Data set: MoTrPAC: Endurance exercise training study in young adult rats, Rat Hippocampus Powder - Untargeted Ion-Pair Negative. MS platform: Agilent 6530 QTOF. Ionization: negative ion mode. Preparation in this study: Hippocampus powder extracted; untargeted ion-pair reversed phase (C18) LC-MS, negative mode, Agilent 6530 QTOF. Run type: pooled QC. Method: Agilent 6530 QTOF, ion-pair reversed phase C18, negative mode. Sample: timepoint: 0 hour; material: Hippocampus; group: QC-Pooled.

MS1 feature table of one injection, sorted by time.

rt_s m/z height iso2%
797 742.048 1.2e3 -
797 720.036 1.1e3 -
797 955.051 1.1e3 -
797 730.048 1.1e3 -
797 814.051 1.0e3 -
798 645.034 2.3e3 -
798 701.030 2.2e3 -
798 743.035 1.9e3 -
798 895.049 1.6e3 -
798 589.043 1.2e3 -
798 688.046 1.1e3 -
798 971.057 1.0e3 -
799 707.046 2.5e3 -
799 601.033 2.1e3 -
799 551.030 1.8e3 -
799 845.046 1.7e3 -
799 921.047 1.6e3 -
799 935.066 1.4e3 -
799 857.039 1.4e3 -
799 636.024 1.4e3 -
799 909.058 1.3e3 -
799 951.054 1.2e3 -
799 848.053 1.1e3 -
799 680.035 1.1e3 -
799 740.040 1.1e3 -
799 708.036 1.0e3 -
800 805.040 2.4e3 -
800 777.045 2.1e3 -
800 609.034 2.1e3 -
800 629.030 2.0e3 -
800 601.326 1.7e3 -
800 919.049 1.7e3 -
800 623.039 1.7e3 -
800 887.048 1.6e3 -
800 613.031 1.5e3 -
800 607.029 1.5e3 -
800 547.018 1.3e3 -
800 559.031 1.2e3 -
800 969.050 1.2e3 -
800 686.037 1.1e3 -
800 850.048 1.0e3 -
801 675.035 3.1e3 -
801 785.045 2.7e3 -
801 703.038 2.5e3 -
801 821.042 2.5e3 -
801 615.033 1.8e3 -
801 573.031 1.6e3 -
801 728.045 1.6e3 -
801 744.045 1.5e3 -
801 947.063 1.4e3 -
801 537.019 1.4e3 -
801 591.030 1.4e3 -
801 816.043 1.4e3 -
801 718.052 1.4e3 -
801 658.039 1.3e3 -
801 161.914 1.3e3 -
801 945.064 1.3e3 -
801 527.015 1.2e3 -
801 531.020 1.2e3 -
801 654.042 1.2e3 -
801 830.052 1.1e3 -
801 836.063 1.0e3 -
802 809.044 2.7e3 -
802 755.044 2.6e3 -
802 803.039 2.6e3 -
802 647.037 2.5e3 -
802 863.062 2.4e3 -
802 659.028 2.4e3 -
802 775.046 2.4e3 -
802 627.029 2.1e3 -
802 581.032 1.9e3 -
802 905.058 1.8e3 -
802 587.021 1.7e3 -
802 575.029 1.4e3 -
802 864.053 1.3e3 -
802 515.021 1.0e3 -
802 533.022 1.0e3 -
803 819.045 2.4e3 -
803 667.040 2.2e3 -
803 659.038 2.1e3 -
803 639.028 2.0e3 -
803 857.054 1.9e3 -
803 694.035 1.8e3 -
803 569.026 1.6e3 -
803 907.068 1.5e3 -
803 402.297 1.1e3 -
804 841.050 2.7e3 -
804 633.033 2.6e3 -
804 837.053 2.4e3 -
804 791.042 2.3e3 -
804 657.036 2.3e3 -
804 619.026 2.1e3 -
804 699.037 2.1e3 96
804 637.031 1.9e3 -
804 859.055 1.9e3 -
804 680.045 1.5e3 -
804 748.042 1.4e3 -
804 474.982 1.2e3 -
805 689.039 2.3e3 -
805 867.061 2.2e3 -
805 721.043 2.1e3 -
805 883.048 1.7e3 -
805 668.031 1.3e3 -
805 684.042 1.2e3 -
805 664.028 1.2e3 -
806 731.036 3.0e3 -
806 799.048 2.5e3 -
806 793.046 2.5e3 -
806 695.035 2.4e3 -
806 514.285 2.4e3 -
806 665.034 2.1e3 -
806 625.034 2.0e3 -
806 641.036 1.9e3 -
806 458.240 1.8e3 -
806 591.022 1.8e3 -
806 901.059 1.8e3 -
806 726.035 1.6e3 -
806 907.054 1.5e3 -
806 762.042 1.4e3 -
806 565.017 1.4e3 -
806 642.040 1.3e3 -
806 866.053 1.2e3 -
807 555.353 4.0e3 -
807 833.053 2.6e3 -
807 815.043 2.5e3 -
807 687.030 2.4e3 -
807 655.033 2.4e3 -
807 869.056 2.4e3 -
807 879.051 2.2e3 -
807 651.025 2.2e3 -
807 883.059 2.2e3 -
807 861.056 2.1e3 -
807 671.037 2.1e3 -
807 835.050 2.1e3 -
807 881.061 2.1e3 -
807 839.059 2.0e3 -
807 891.054 1.9e3 -
807 722.045 1.7e3 -
807 621.029 1.7e3 -
807 579.027 1.6e3 -
807 746.036 1.5e3 -
807 784.054 1.4e3 -
807 553.025 1.3e3 -
807 467.288 1.2e3 -
807 796.043 1.1e3 -
807 463.013 1.1e3 -
807 936.058 1.0e3 -
807 608.037 1.0e3 -
808 697.034 3.6e3 -
808 711.036 2.8e3 -
808 669.030 2.6e3 -
808 691.037 2.5e3 -
808 651.034 2.2e3 -
808 843.043 1.9e3 -
808 877.059 1.7e3 -
808 615.027 1.7e3 -
808 611.030 1.6e3 -
808 635.032 1.5e3 -
808 808.045 1.5e3 -
808 634.034 1.5e3 -
808 678.025 1.4e3 -
808 941.062 1.3e3 -
808 838.057 1.2e3 -
808 931.058 1.2e3 -
808 554.004 1.1e3 -
808 973.061 1.1e3 -
808 519.018 1.1e3 -
809 767.050 2.8e3 -
809 843.057 2.6e3 -
809 707.038 2.5e3 -
809 817.051 2.4e3 -
809 643.034 2.3e3 -
809 316.921 2.3e3 -
809 875.062 2.1e3 -
809 849.050 2.1e3 -
809 899.055 1.8e3 -
809 571.023 1.4e3 -
809 939.063 1.4e3 -
809 965.079 1.2e3 -
809 949.054 1.2e3 -
810 803.051 2.6e3 -
810 827.046 2.4e3 -
810 674.033 1.3e3 -
810 935.049 1.2e3 -
810 541.012 1.2e3 -
810 549.015 1.1e3 -
810 100.934 1.1e3 -
811 917.053 1.5e3 -
811 860.046 1.5e3 -
811 852.056 1.3e3 -
811 612.029 1.1e3 -
812 709.036 3.1e3 -
812 683.035 2.8e3 -
812 801.046 2.6e3 -
812 645.023 2.3e3 -
812 672.037 1.5e3 -
812 921.065 1.5e3 -
812 581.021 1.4e3 -
812 804.041 1.4e3 -
812 561.023 1.3e3 -
812 646.042 1.3e3 -
812 569.020 1.3e3 -
812 836.050 1.3e3 -
813 775.044 3.2e3 -
813 755.039 3.0e3 -
813 847.058 2.4e3 -
813 511.015 2.1e3 -
813 919.061 1.7e3 -
813 844.059 1.6e3 -
813 870.059 1.6e3 -
813 585.018 1.6e3 -
813 682.029 1.5e3 -
813 587.015 1.5e3 -
813 947.071 1.3e3 -
813 648.034 1.2e3 -
813 982.017 1.1e3 -
814 797.046 3.0e3 -
814 791.047 2.9e3 -
814 781.045 2.8e3 -
814 813.048 2.5e3 -
814 849.061 2.3e3 -
814 676.040 2.1e3 -
814 613.028 1.7e3 -
814 895.065 1.7e3 -
814 577.024 1.6e3 -
814 918.056 1.2e3 -
814 931.068 1.1e3 -
815 747.039 3.9e3 -
815 787.048 3.7e3 76
815 510.130 3.4e3 -
815 532.112 3.0e3 -
815 825.049 3.0e3 -
815 771.047 2.9e3 -
815 719.037 2.8e3 -
815 723.040 2.8e3 -
815 795.046 2.7e3 -
815 793.045 2.7e3 -
815 829.061 2.6e3 91
815 811.045 2.6e3 -
815 663.030 2.5e3 -
815 855.054 2.4e3 -
815 871.057 2.3e3 -
815 887.064 2.2e3 -
815 714.031 1.9e3 -
815 716.052 1.8e3 -
815 911.052 1.6e3 -
815 828.051 1.6e3 -
815 698.037 1.5e3 -
815 660.040 1.4e3 -
815 626.038 1.3e3 -
815 876.070 1.3e3 -
815 620.033 1.2e3 -
816 729.039 3.2e3 -
816 741.040 2.9e3 -
816 693.035 2.8e3 104
816 702.058 2.6e3 -
816 689.040 2.5e3 -
816 717.037 2.5e3 -
816 839.053 2.4e3 -
816 885.060 2.1e3 -
816 655.026 2.1e3 -
816 879.064 2.0e3 -
816 649.025 1.9e3 -
816 617.025 1.9e3 -
816 629.028 1.9e3 -
816 834.050 1.9e3 -
816 623.017 1.9e3 -
816 583.031 1.8e3 -
816 893.063 1.8e3 -
816 605.019 1.8e3 -
816 631.029 1.7e3 -
816 692.050 1.6e3 -
816 628.032 1.5e3 -
816 656.042 1.4e3 -
816 662.029 1.2e3 -
816 923.068 1.2e3 -
816 565.021 1.2e3 -
816 961.066 1.2e3 -
816 914.079 1.2e3 -
816 927.078 1.2e3 -
816 937.062 1.2e3 -
816 596.011 1.2e3 -
816 940.071 1.0e3 -
817 448.174 4.0e3 -
817 779.050 3.2e3 -
817 755.048 3.1e3 -
817 783.052 2.9e3 -
817 705.036 2.8e3 -
817 725.043 2.7e3 107
817 765.043 2.7e3 -
817 785.056 2.6e3 -
817 735.042 2.6e3 -
817 823.050 2.5e3 -
817 677.036 2.5e3 94
817 819.052 2.5e3 -
817 685.029 2.3e3 -
817 845.054 2.3e3 -
817 667.028 2.2e3 -
817 764.041 2.1e3 -
817 647.028 2.0e3 -
817 804.054 2.0e3 -
817 857.061 1.9e3 -
817 635.020 1.8e3 -
817 609.024 1.7e3 -
817 889.065 1.6e3 -
817 684.031 1.4e3 -
817 933.066 1.3e3 -
818 715.040 3.3e3 -
818 681.025 3.0e3 -
818 739.043 2.9e3 -
818 807.046 2.9e3 -
818 669.025 2.8e3 -
818 777.040 2.8e3 -
818 653.029 1.9e3 -
818 472.004 1.8e3 -
818 652.034 1.7e3 -
818 858.055 1.7e3 -
818 513.996 1.3e3 -
818 664.029 1.3e3 -
818 874.072 1.2e3 -
818 670.051 1.1e3 -
818 946.083 1.1e3 -
818 945.073 1.0e3 -
819 826.786 4.5e3 -
819 757.045 3.4e3 82
819 761.045 3.0e3 -
819 665.028 3.0e3 -
819 805.049 2.7e3 -
819 749.047 2.6e3 -
819 829.050 2.6e3 -
819 445.200 2.5e3 -
819 673.035 2.3e3 -
819 724.040 2.1e3 -
819 631.018 1.8e3 -
819 846.070 1.7e3 -
819 883.057 1.6e3 -
819 752.049 1.6e3 -
819 714.043 1.5e3 -
819 866.068 1.4e3 -
819 642.036 1.2e3 -
819 943.053 1.1e3 -
819 908.073 1.0e3 -
820 821.053 3.0e3 -
820 745.037 2.8e3 -
820 763.040 2.7e3 -
820 835.056 2.5e3 -
820 637.022 2.2e3 -
820 708.042 2.0e3 -
820 738.042 2.0e3 -
820 812.048 2.0e3 -
820 788.057 1.6e3 -
820 898.062 1.6e3 -
820 718.045 1.4e3 -
820 567.021 1.2e3 -
821 362.159 3.9e3 -
821 793.056 2.9e3 -
821 359.185 2.7e3 -
821 719.027 2.5e3 -
821 851.053 2.4e3 -
821 815.052 2.4e3 -
821 677.027 2.2e3 -
821 740.045 2.1e3 -
821 808.055 1.9e3 -
821 444.163 1.7e3 -
821 692.038 1.6e3 -
821 840.058 1.6e3 -
821 878.064 1.6e3 -
821 792.042 1.6e3 -
821 842.059 1.5e3 -
821 888.061 1.3e3 -
821 984.999 1.2e3 -
821 603.024 1.1e3 -
822 751.041 3.1e3 -
822 725.033 3.0e3 -
822 769.045 2.9e3 -
822 824.054 2.1e3 -
822 653.019 1.9e3 -
822 728.040 1.8e3 -
822 1122.999 1.8e3 -
822 762.052 1.8e3 -
822 838.049 1.8e3 -
822 710.046 1.7e3 -
822 674.031 1.7e3 -
822 666.038 1.5e3 -
822 929.065 1.5e3 -
822 916.071 1.2e3 -
822 963.057 1.0e3 -
823 713.034 3.1e3 -
823 743.042 3.1e3 -
823 701.030 3.0e3 -
823 690.043 2.1e3 -
823 806.048 2.0e3 -
823 780.051 2.0e3 -
823 798.058 1.9e3 -
823 712.028 1.9e3 -
823 862.072 1.8e3 -
823 859.062 1.7e3 -
823 844.069 1.7e3 -
823 655.031 1.6e3 -
823 848.050 1.6e3 -
